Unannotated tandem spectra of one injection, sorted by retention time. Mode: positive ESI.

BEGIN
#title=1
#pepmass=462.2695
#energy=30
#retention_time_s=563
MZ;I(rel)
79.317;1.00
437.690;0.93
452.883;0.85
79.570;0.80
END

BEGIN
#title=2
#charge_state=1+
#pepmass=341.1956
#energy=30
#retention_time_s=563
MZ;I(rel)
267.034;1.00
243.192;0.82
77.444;0.79
53.995;0.77
END

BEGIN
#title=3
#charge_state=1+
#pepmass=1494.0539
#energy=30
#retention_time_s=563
MZ;I(rel)
184.073;1.00
742.259;0.09
210.241;0.09
636.708;0.08
372.226;0.08
END

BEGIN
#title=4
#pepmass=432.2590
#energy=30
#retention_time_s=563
MZ;I(rel)
222.147;1.00
258.901;0.96
258.860;0.95
END

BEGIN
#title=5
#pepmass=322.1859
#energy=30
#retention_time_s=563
MZ;I(rel)
59.049;1.00
93.937;0.99
269.646;0.98
59.370;0.91
66.853;0.88
END

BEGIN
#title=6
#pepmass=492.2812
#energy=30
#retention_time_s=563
MZ;I(rel)
87.882;1.00
79.038;0.95
142.885;0.90
168.122;0.87
431.407;0.87
78.874;0.85
END

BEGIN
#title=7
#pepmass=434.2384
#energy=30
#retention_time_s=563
MZ;I(rel)
184.686;1.00
166.998;0.84
84.772;0.83
57.123;0.80
56.116;0.76
64.609;0.74
END

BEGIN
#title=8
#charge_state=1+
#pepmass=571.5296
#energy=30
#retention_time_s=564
MZ;I(rel)
97.101;1.00
124.907;0.92
111.116;0.85
413.195;0.80
148.838;0.77
165.815;0.76
END

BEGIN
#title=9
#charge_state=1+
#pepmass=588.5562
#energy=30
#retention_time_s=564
MZ;I(rel)
113.775;1.00
111.116;0.88
END

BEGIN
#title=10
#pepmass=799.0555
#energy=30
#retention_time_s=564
MZ;I(rel)
184.073;1.00
146.982;0.10
185.077;0.10
645.487;0.09
186.077;0.09
86.097;0.08
524.302;0.06
256.174;0.06
END

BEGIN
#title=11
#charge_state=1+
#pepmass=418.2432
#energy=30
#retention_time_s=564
MZ;I(rel)
299.236;1.00
77.149;0.89
END

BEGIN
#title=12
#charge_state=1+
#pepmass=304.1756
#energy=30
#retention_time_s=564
MZ;I(rel)
164.839;1.00
153.205;0.93
END

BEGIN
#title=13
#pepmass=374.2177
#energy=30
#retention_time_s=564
MZ;I(rel)
318.438;1.00
55.203;0.95
68.648;0.92
60.011;0.91
79.416;0.89
323.210;0.84
74.867;0.78
END

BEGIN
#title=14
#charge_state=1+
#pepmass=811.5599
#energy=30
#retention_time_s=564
MZ;I(rel)
184.074;1.00
185.077;0.38
186.078;0.36
86.097;0.12
187.080;0.11
694.531;0.06
89.889;0.06
118.836;0.05
END

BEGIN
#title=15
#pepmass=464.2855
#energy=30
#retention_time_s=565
MZ;I(rel)
52.998;1.00
268.178;0.99
127.944;0.96
123.066;0.93
END

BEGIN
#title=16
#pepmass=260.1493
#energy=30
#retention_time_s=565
MZ;I(rel)
59.067;1.00
68.752;0.89
END

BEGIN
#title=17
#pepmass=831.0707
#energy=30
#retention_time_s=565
MZ;I(rel)
184.073;1.00
647.493;0.38
146.982;0.26
771.483;0.14
646.492;0.12
648.495;0.06
625.510;0.04
185.077;0.04
645.486;0.04
147.985;0.03
772.492;0.03
310.939;0.02
268.046;0.02
END

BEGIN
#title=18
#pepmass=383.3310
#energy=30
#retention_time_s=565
MZ;I(rel)
383.331;1.00
127.586;0.36
195.036;0.31
291.495;0.29
161.402;0.29
125.649;0.29
319.853;0.28
END

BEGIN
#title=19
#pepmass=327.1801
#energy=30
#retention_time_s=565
MZ;I(rel)
105.935;1.00
266.120;0.93
77.388;0.91
END

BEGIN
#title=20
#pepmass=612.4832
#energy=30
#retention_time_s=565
MZ;I(rel)
368.351;1.00
77.146;0.17
511.466;0.14
END

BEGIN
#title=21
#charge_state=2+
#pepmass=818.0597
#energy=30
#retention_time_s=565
MZ;I(rel)
184.073;1.00
645.478;0.06
524.313;0.03
634.492;0.02
646.490;0.02
828.556;0.02
185.078;0.02
769.475;0.02
504.348;0.02
155.274;0.01
END

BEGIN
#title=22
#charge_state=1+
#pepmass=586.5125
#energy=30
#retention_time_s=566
MZ;I(rel)
113.059;1.00
63.116;0.73
309.692;0.68
END

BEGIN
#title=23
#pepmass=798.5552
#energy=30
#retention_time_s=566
MZ;I(rel)
184.073;1.00
185.077;0.15
146.982;0.12
86.097;0.11
281.189;0.06
355.195;0.06
END

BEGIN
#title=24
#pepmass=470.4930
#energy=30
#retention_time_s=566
MZ;I(rel)
176.009;1.00
421.663;0.91
260.954;0.88
328.000;0.87
END

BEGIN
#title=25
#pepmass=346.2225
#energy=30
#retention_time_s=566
MZ;I(rel)
215.859;1.00
215.758;0.86
196.895;0.82
53.007;0.77
58.939;0.75
END

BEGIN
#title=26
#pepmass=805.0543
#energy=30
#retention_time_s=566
MZ;I(rel)
184.073;1.00
86.096;0.06
146.982;0.03
621.478;0.03
125.000;0.02
620.467;0.02
619.469;0.01
104.107;0.01
185.076;0.01
645.481;0.01
END

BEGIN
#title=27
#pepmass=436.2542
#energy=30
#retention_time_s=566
MZ;I(rel)
149.488;1.00
108.680;0.99
128.089;0.92
64.014;0.91
187.074;0.80
END

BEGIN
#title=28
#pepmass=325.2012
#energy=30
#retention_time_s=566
MZ;I(rel)
263.600;1.00
142.590;0.96
END

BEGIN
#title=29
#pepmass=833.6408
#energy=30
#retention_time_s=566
MZ;I(rel)
184.073;1.00
185.077;0.12
125.000;0.02
END

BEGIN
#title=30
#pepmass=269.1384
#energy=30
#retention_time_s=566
MZ;I(rel)
114.512;1.00
201.600;0.90
235.924;0.88
109.786;0.88
68.334;0.84
108.192;0.81
79.470;0.78
END

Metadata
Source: Caenorhabditis elegans
Instrument: Thermo Orbitrap ID-X Tribrid
Sample: time: day 1 adult; genotype: wild type; method: positive mode lipidomics, C18; medium: NGM plates with OP50, 51 mM NaCl; material: whole worms (day 1 adults); sample source: C.Elegans tissue
Project: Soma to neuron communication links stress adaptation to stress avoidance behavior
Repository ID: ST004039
